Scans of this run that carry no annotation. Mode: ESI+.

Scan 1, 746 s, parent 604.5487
High, over 50%: 255.2281. Mid, 15 to 50%: 256.2322. Low, up to 15%: 79.0494,135.1180,152.1105,175.0387,184.1055,227.1584,254.7894,261.1067,282.3040,291.1919,301.2143,319.1860,319.2287,321.2238,325.2212,334.2808,365.1346,366.1334,461.2950,569.4818.

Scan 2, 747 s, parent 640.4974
High, over 50%: 637.5352,640.4973. Mid, 15 to 50%: 337.2693,638.5419. Low, up to 15%: 109.1027,135.1080,190.1599,282.2584,303.2226,303.3111,304.2288,307.2841,311.2899,325.2033,326.2029,328.2963,329.2099,337.1007,339.2814,359.2550,602.5118,602.5845.

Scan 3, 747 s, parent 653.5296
High, over 50%: 337.1016. Mid, 15 to 50%: 651.5460,653.5286. Low, up to 15%: 165.0907,165.1147,175.1288,183.0961,195.1010,196.1824,255.2293,256.2362,307.2610,323.2585,337.2812,338.1061,339.1107,341.3077,342.3302,370.2298,603.5311,650.5665,651.4835.

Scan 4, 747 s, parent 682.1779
High, over 50%: 337.1015,365.1337. Mid, 15 to 50%: 117.0871,175.1289,366.1362. Low, up to 15%: 115.0695,186.1191,233.1690,251.1847,273.1832,338.1101,342.2188,349.2585,389.2512,407.2924,447.2925,467.3080,505.3279,563.3722,621.4204,663.4550,679.4617.

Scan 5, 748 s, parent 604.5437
High, over 50%: 255.2292. Low, up to 15%: 133.0968,181.1223,183.1336,255.1680,255.1916,256.2336,284.2703,297.2802,310.2889,319.1891,319.2171,323.2496,365.1405,366.1000,366.1357,417.3319,559.6080,563.0095,567.4672,601.4733,602.4830.

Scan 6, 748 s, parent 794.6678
High, over 50%: 283.2562. Mid, 15 to 50%: 269.2456,284.2614,311.2932,794.6757. Low, up to 15%: 123.0762,133.0875,147.1157,152.0735,175.0403,187.1074,265.1316,285.2798,389.1870,413.2684,445.2795,454.2838,485.3768,486.2997,501.3777,511.2971,513.3215.

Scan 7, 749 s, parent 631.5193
High, over 50%: 337.2714. Mid, 15 to 50%: 283.2611,599.4971,629.5079,631.5277. Low, up to 15%: 95.0819,109.0974,121.0977,147.1111,161.1281,175.1457,181.1540,219.1412,245.2237,255.2322,263.2386,284.2662,319.1891,338.2754,345.2365,347.2153,617.5065.

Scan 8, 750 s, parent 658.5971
High, over 50%: 309.2798,317.1706. Mid, 15 to 50%: 307.2609,318.1759,655.5280. Low, up to 15%: 120.0852,145.0960,147.1097,157.0986,203.1761,263.2383,284.2761,308.2648,310.2795,310.3517,319.1785,329.2227,342.3025,343.2208,375.2414,381.3481,656.5206.

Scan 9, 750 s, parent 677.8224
High, over 50%: 365.1338. Mid, 15 to 50%: 337.1017,366.1382,663.4524. Low, up to 15%: 117.0889,175.1266,177.1091,233.1784,338.1036,338.2708,367.1432,389.2513,505.3289,551.3268,563.3690,607.3865,607.4628,608.3912,621.4206,664.4634,674.5443,675.4987.

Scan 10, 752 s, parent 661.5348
High, over 50%: 309.2774,439.1990,495.2635,551.3292,661.5361. Mid, 15 to 50%: 310.2873,375.2476,496.2650,552.3286,607.3919,659.5142. Low, up to 15%: 123.1122,175.1045,179.1403,227.2011,289.2737,351.2244,377.2681,553.3445,591.4962,608.3902,658.4957.

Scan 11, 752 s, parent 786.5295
High, over 50%: 124.0824. Mid, 15 to 50%: 445.2296. Low, up to 15%: 105.0630,125.0863,133.0947,135.0742,184.0704,197.1371,307.2601,351.2215,491.3896,497.3370,499.3480,586.5511,641.4991,663.4349,783.5098,783.5615,783.6248,784.2197,784.5647,784.6218.

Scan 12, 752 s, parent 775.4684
High, over 50%: 639.4943. Mid, 15 to 50%: 640.4924. Low, up to 15%: 95.0749,108.0855,127.1061,139.1124,149.1330,163.1123,175.1326,183.1058,221.1361,283.2593,284.9787,297.2701,309.2804,392.2058,463.3128,558.4275,641.5103,643.5207,771.5804,773.5880.

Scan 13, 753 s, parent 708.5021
High, over 50%: 365.1340,639.4921,640.4962. Mid, 15 to 50%: 366.1399,495.2633,551.3264,552.3339,607.3884,663.4512,664.4536,705.5613. Low, up to 15%: 337.2649,367.1360,379.2549,439.1974,496.2696,608.3979,609.3967,640.3667,641.5042,665.4535,706.5717.

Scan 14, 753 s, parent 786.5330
High, over 50%: 124.0835. Low, up to 15%: 83.0560,123.0843,125.0818,175.1080,184.0683,249.1452,271.2618,307.2589,349.1684,351.2190,353.1128,445.2317,449.2914,467.3120,473.2896,782.5985,783.6155,783.8657,784.2064,784.5862,784.6223.

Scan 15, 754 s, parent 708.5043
High, over 50%: 365.1339,551.3272,607.3875,639.4951. Mid, 15 to 50%: 366.1373,495.2643,608.3939,640.4976,663.4520,664.4494,705.5613. Low, up to 15%: 283.2617,303.2297,361.2365,371.2573,496.2751,552.3283,609.3966,641.5018,665.4639,706.4786,706.5701.

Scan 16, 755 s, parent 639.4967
High, over 50%: 639.4964. Mid, 15 to 50%: 325.1972,637.5464. Low, up to 15%: 96.1075,105.0676,151.1055,155.1038,209.1611,229.1632,259.1190,263.2339,283.2570,303.2302,307.2781,311.2954,321.2761,327.1845,339.2802,359.2531,361.2705,365.1456,414.3750.

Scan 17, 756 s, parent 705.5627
High, over 50%: 365.1326,639.4928. Mid, 15 to 50%: 366.1354,551.3259,607.3910,640.4986,663.4525,705.5571. Low, up to 15%: 255.2327,337.2722,367.1414,387.2331,495.2621,496.2620,552.3324,608.3937,641.4975,664.4533,685.4329,686.4272,686.7922,703.5446.

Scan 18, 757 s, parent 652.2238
High, over 50%: 337.1031. Mid, 15 to 50%: 338.1073. Low, up to 15%: 149.0952,167.0984,195.1002,255.2284,256.2329,295.1845,307.2613,339.1076,650.5369.

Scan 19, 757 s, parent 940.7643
High, over 50%: 283.2620. Mid, 15 to 50%: 284.2667,940.7672. Low, up to 15%: 85.0538,149.0554,158.9625,160.1191,179.1109,191.1466,247.2549,271.2599,311.3072,315.2888,327.2800,333.2343,347.1730,411.3523,571.3996,639.4714,697.5068,936.6678,937.6845.

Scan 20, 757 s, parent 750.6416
High, over 50%: 283.2628. Mid, 15 to 50%: 269.2423,311.2860,469.2926,747.5754. Low, up to 15%: 123.0750,145.0916,149.1335,167.1108,174.1310,205.1333,209.1146,223.1298,247.1718,284.2650,439.3162,613.4666,617.5211,700.4644,748.5431,748.5893,748.6367.

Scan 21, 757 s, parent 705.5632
High, over 50%: 365.1341,639.4943. Mid, 15 to 50%: 366.1397,607.3892,640.4975,705.5646. Low, up to 15%: 158.9621,226.9544,241.2146,255.2317,283.2599,337.1104,495.2646,505.3420,551.3260,552.3256,608.4002,641.4915,663.4536,685.4381,702.5433,703.5338.

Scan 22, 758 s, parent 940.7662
High, over 50%: 283.2617. Mid, 15 to 50%: 284.2631,937.6912,940.7677. Low, up to 15%: 113.1278,143.1131,177.1099,285.2926,291.1156,305.1354,309.2762,310.2773,320.8653,362.9213,371.3138,380.2425,414.9807,415.3348,416.3374,554.8805,625.1644,639.5043.

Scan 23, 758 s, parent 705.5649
High, over 50%: 365.1336,639.4929. Mid, 15 to 50%: 366.1365,640.4998,663.4554,705.5644. Low, up to 15%: 87.0385,108.0828,115.0734,175.1290,183.1013,186.1179,269.2464,283.2572,284.2582,343.2234,607.3920,641.4979,664.4609,679.4521,686.4434,703.5600.

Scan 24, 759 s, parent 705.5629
High, over 50%: 365.1327. Mid, 15 to 50%: 366.1355,639.4945,640.5014,705.5594. Low, up to 15%: 117.0860,195.1336,233.1699,234.1720,255.2246,283.1812,283.2598,367.1444,438.2928,438.7852,505.3363,526.3586,608.3940,641.5033,663.4520,664.4534,702.5912.

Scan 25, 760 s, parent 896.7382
High, over 50%: 283.2602. Mid, 15 to 50%: 896.7441. Low, up to 15%: 115.0706,117.0858,161.1154,175.1293,185.1193,233.1834,239.2399,284.2609,319.1865,327.2861,408.2788,503.3231,553.3332,567.4605,587.4858,669.4980,840.6559,892.6646,893.7013,894.7321.

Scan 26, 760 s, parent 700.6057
High, over 50%: 307.2592. Mid, 15 to 50%: 175.1287,308.2606,380.2459,639.4820,697.5612,698.5524,700.5987. Low, up to 15%: 109.0968,117.0839,133.0999,215.1362,233.1790,245.2286,309.2751,311.2209,421.3473,503.3183,612.4225,621.4115,685.4357,685.5893.

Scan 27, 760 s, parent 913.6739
High, over 50%: 226.9481,913.6637. Mid, 15 to 50%: 309.2793,639.4896,909.6478,910.6392,910.6738,911.6566. Low, up to 15%: 95.0427,117.0900,158.9623,161.1297,175.1327,244.1616,284.2589,400.2540,443.3490,455.3238,583.3911,737.5571,911.7209,911.7617.

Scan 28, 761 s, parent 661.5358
High, over 50%: 661.5327. Mid, 15 to 50%: 309.2762,317.1708,495.2622,551.3283,659.5289. Low, up to 15%: 95.0808,211.2095,283.2755,307.2621,310.2802,318.1765,337.1023,361.2249,362.2376,377.2664,439.2083,496.2665,591.5011,607.3887,608.3743,658.5091.

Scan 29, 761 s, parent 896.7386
High, over 50%: 283.2602. Mid, 15 to 50%: 896.7294. Low, up to 15%: 117.0865,175.1378,177.1102,201.1564,226.9477,233.1728,244.1656,255.1530,272.1732,284.2616,285.2648,309.2787,362.9218,465.3698,546.3651,594.4807,758.5297,879.5472,893.6725,894.6132.

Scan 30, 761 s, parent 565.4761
High, over 50%: 565.4752. Low, up to 15%: 125.0285,164.1473,222.0654,226.9460,235.2353,250.1388,256.2296,257.2378,264.2744,265.2703,337.0991,363.1868,366.1399,371.2280,551.4911,563.3683,563.4023.

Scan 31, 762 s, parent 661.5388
High, over 50%: 661.5350. Mid, 15 to 50%: 495.2583,551.3243,659.5170. Low, up to 15%: 110.1002,133.1005,173.1299,269.2477,283.2634,284.2669,309.2767,317.1716,318.1785,351.2274,361.2390,375.2509,439.1989,496.2578,552.3301,591.4993,607.3927,658.5066.

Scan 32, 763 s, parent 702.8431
High, over 50%: 307.2617,365.1349. Mid, 15 to 50%: 117.0894,175.1307,308.2695,679.4581,700.6078. Low, up to 15%: 100.0821,115.0682,165.1224,233.1702,244.1617,447.2941,505.3366,563.3722,619.3997,621.4326,639.5009,640.4975,678.4502,699.5462,700.5591.

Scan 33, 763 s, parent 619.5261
High, over 50%: 619.5238. Mid, 15 to 50%: 617.5387. Low, up to 15%: 95.0824,116.0606,133.0993,139.1073,173.1246,183.0596,262.1461,264.2588,276.1593,277.1375,285.2529,303.1913,305.2149,307.1538,309.2806,310.2802,319.1886,323.2888,335.2174,617.6036.

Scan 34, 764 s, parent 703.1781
High, over 50%: 365.1329. Mid, 15 to 50%: 117.0857,233.1692,283.2625,307.2604,308.2625,639.4872. Low, up to 15%: 115.0682,157.1218,175.1327,244.1565,291.2136,309.2706,387.2455,389.2515,447.2925,563.3788,677.4307,700.5703,700.6047,701.5453,701.6025.

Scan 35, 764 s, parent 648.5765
High, over 50%: 337.1024. Low, up to 15%: 195.0970,255.2277,256.2365,283.2689,297.2797,307.1819,338.1046,363.2899,364.2882,367.2231,445.2343,467.3018,645.5438,646.5206,646.5583.

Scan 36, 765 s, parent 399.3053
High, over 50%: 399.3066. Low, up to 15%: 93.0623,97.0590,148.0152,150.0233,158.9662,261.1345,298.2905,384.1937.

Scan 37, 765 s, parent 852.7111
High, over 50%: 283.2624,852.7169. Mid, 15 to 50%: 133.0823,783.5623,849.6985. Low, up to 15%: 130.0930,151.1534,177.1064,219.1648,284.2630,309.2704,447.2843,589.4636,617.5115,635.4772,783.2207,835.6832,848.6839,849.5858,849.6554,850.6246,850.7070.

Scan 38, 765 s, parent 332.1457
High, over 50%: 105.0283,149.0564. Mid, 15 to 50%: 150.0623. Low, up to 15%: 91.0497,99.0958,105.0524,106.0307,150.0412,195.9696,240.2657,272.1525.

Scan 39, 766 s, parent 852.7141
High, over 50%: 283.2606,852.7171. Mid, 15 to 50%: 284.2621,849.6596,850.7030. Low, up to 15%: 99.0388,151.1068,158.9610,226.9471,231.1531,271.2716,285.2624,309.2790,327.2899,337.1006,398.3517,413.3857,415.3339,429.0854,568.4342,717.5807,850.6382.

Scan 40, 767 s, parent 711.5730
High, over 50%: 365.1355,366.1404,643.5294,711.5793. Mid, 15 to 50%: 367.1439,401.2225,607.3960,644.5319,709.5892. Low, up to 15%: 125.0910,136.1211,249.1474,251.1680,283.2609,307.2740,429.2901,456.3116,552.3227,608.3998,639.4832,640.4907,709.4954.

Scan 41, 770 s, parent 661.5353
High, over 50%: 591.4938,661.5352. Mid, 15 to 50%: 269.2443,283.2575,495.2682,592.4989,659.5271. Low, up to 15%: 119.0843,124.1148,161.1255,163.1444,239.1442,295.2315,309.2741,317.1652,318.1864,347.2192,351.2259,402.2609,551.3322,607.3926,658.5093.

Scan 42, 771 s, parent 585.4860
High, over 50%: 585.4802. Mid, 15 to 50%: 283.2629,313.2703. Low, up to 15%: 95.0787,125.0891,141.1243,149.1428,188.1672,194.1563,219.1137,229.2164,241.1357,255.1234,263.1234,301.2162,303.2263,310.2772,314.2826,338.1016,551.4482,552.5193,582.5168.

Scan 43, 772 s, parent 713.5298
High, over 50%: 401.2277,643.5294,644.5283,711.5721,713.5277. Mid, 15 to 50%: 339.2914,402.2411. Low, up to 15%: 151.1052,217.1124,233.0203,247.2353,249.1894,281.1445,345.2359,367.1417,397.2643,420.3277,428.2499,643.4717,665.3922,709.9785,710.5437.

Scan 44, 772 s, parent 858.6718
High, over 50%: 858.6726. Mid, 15 to 50%: 175.1268,201.1676,283.2565,505.3362,855.6400,855.6848,856.6555. Low, up to 15%: 125.0911,171.1102,203.1482,233.1679,291.2164,302.2115,438.2897,554.3668,555.3819,621.4188,678.6054,793.8441,856.5932,856.7136.

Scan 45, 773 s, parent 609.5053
High, over 50%: 609.5012. Mid, 15 to 50%: 109.0975,307.2571,313.2714,325.2086,327.2285,339.2901,607.4731,607.5293. Low, up to 15%: 89.0585,93.0673,119.0404,135.1059,159.1211,165.1743,282.3059,295.1969,311.2955,326.2129,328.2314,365.1319,577.5229.

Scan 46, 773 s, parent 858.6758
High, over 50%: 858.6801. Mid, 15 to 50%: 161.1281,283.2607,284.2636,855.6776. Low, up to 15%: 117.0920,123.1124,175.1267,216.1510,217.1259,249.1434,285.2628,440.4688,474.4013,496.8156,505.3281,547.4114,669.9706,854.6541,855.6394,856.4559,856.6758.

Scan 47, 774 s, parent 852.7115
High, over 50%: 283.2604. Mid, 15 to 50%: 284.2634,852.7140. Low, up to 15%: 97.0973,139.1524,159.1087,257.1841,283.3254,285.2681,291.1978,308.1573,327.2848,349.1782,371.2225,399.3581,415.3333,653.4937,808.0203,848.6786,849.6835,850.6240,850.6901.

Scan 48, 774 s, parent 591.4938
High, over 50%: 283.2632,591.4922. Mid, 15 to 50%: 95.0460,109.0995,147.0078,284.2643,365.1274,589.4951. Low, up to 15%: 97.0957,123.0778,135.1142,169.0975,177.1587,235.1244,240.2334,265.1297,309.2806,446.3586,477.2428,577.5135,588.5472,589.4246.

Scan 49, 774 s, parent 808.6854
High, over 50%: 283.2610. Mid, 15 to 50%: 808.6897. Low, up to 15%: 109.0952,111.1159,117.0661,154.1180,159.1126,177.1093,187.1409,208.1077,215.1822,221.1807,237.1550,283.1780,284.2648,309.1876,309.2659,313.2914,371.3193,401.2770,550.4253,805.6683.

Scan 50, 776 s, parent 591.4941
High, over 50%: 283.2592,591.5002. Mid, 15 to 50%: 284.2638. Low, up to 15%: 108.0845,135.1130,137.0909,220.0969,235.1245,250.1553,281.2403,285.2654,305.2494,310.3157,313.2837,314.2729,341.3096,418.9779,433.2595,435.2344,588.4843,589.5093.

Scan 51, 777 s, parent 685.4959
High, over 50%: 403.2427,617.5078. Mid, 15 to 50%: 404.2459,618.5133,619.5078. Low, up to 15%: 95.0807,97.1028,124.0850,137.0913,150.1316,201.1640,313.2695,331.1739,345.2137,375.1957,389.2498,402.2296,437.3868,603.4008,682.5320,683.5182,685.5060.

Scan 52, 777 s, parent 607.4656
High, over 50%: 325.2106,327.2215. Mid, 15 to 50%: 255.2318,256.2341,607.4702. Low, up to 15%: 96.0844,170.0405,179.1754,187.0470,213.1783,245.2189,246.2285,254.2414,255.2701,282.3139,284.2635,295.2028,313.2817,326.2180,328.2257,355.0554,604.4938.

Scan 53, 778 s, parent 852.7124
High, over 50%: 283.2604. Mid, 15 to 50%: 284.2648,852.7117. Low, up to 15%: 125.0922,133.0831,139.1440,149.1224,177.1149,273.1864,283.3463,309.2737,327.2885,355.0729,371.3156,378.3246,396.4383,415.3423,416.3098,416.3553,427.2576,459.3729,849.6808.

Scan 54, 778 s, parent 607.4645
High, over 50%: 255.2288,325.2076,327.2251. Mid, 15 to 50%: 256.2296,328.2296,605.5120,607.4600. Low, up to 15%: 109.0961,133.0854,149.1225,161.0952,267.1576,280.2759,291.1883,294.1103,296.2012,326.2126,349.2646,520.5779,604.4902,605.3647,605.4575.

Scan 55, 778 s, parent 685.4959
High, over 50%: 403.2461,617.5043. Mid, 15 to 50%: 309.2745,618.5104,683.5140. Low, up to 15%: 109.0992,119.0915,124.0766,157.1113,171.1092,330.1419,331.2043,368.1510,380.7433,387.2455,404.2384,405.2525,619.5231,620.5208,683.3368,683.4284,683.5916.

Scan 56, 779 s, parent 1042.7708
High, over 50%: 117.0845,157.1186,159.1342,175.1295,233.1711,795.5398,1042.7770. Mid, 15 to 50%: 99.0772,115.0702,215.1402,215.1637,217.1827,235.1617,270.7050,291.2161,349.2564,563.3705,679.4503,732.5413,737.4990,853.5770,1040.7916.

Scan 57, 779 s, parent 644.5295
High, over 50%: 283.2597,644.5266. Mid, 15 to 50%: 203.1020,205.1086,221.1478,227.1326,233.1461,253.2127,255.2330,297.2403,297.2728,298.2794,301.1487,307.2554,315.1573,320.1781,339.2829,340.2932,345.2369,360.2617,431.3126,641.5003.

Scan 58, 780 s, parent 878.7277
High, over 50%: 309.2791. Mid, 15 to 50%: 310.2781,311.2831,878.7312. Low, up to 15%: 101.0927,115.0684,117.0889,133.0953,207.1330,291.2636,312.2084,335.2932,438.2917,512.4241,554.3619,557.4111,663.5351,679.4528,691.4979,874.6819,875.5672,875.6732.

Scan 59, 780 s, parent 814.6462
High, over 50%: 814.6497. Low, up to 15%: 113.1309,115.0715,157.0201,175.1292,184.0666,215.1369,283.2643,296.2032,316.3747,389.2631,423.3525,485.3286,523.3914,533.4277,563.3742,618.5831,621.4037,654.5941,810.6548,811.6091,811.6726.

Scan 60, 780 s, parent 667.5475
High, over 50%: 667.5508. Low, up to 15%: 93.0677,111.1061,127.0720,157.0987,165.1233,173.1280,207.1748,211.1479,262.2618,280.2632,283.2578,327.2293,338.2755,359.2182,365.1340,368.3180,465.2579,524.3331,601.4833,633.5223,665.5683.

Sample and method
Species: Homo sapiens
Acquired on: maXis
Study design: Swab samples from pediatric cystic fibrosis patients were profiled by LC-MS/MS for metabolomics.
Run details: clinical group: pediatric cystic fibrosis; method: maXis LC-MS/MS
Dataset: Pediatric CF samples
MassIVE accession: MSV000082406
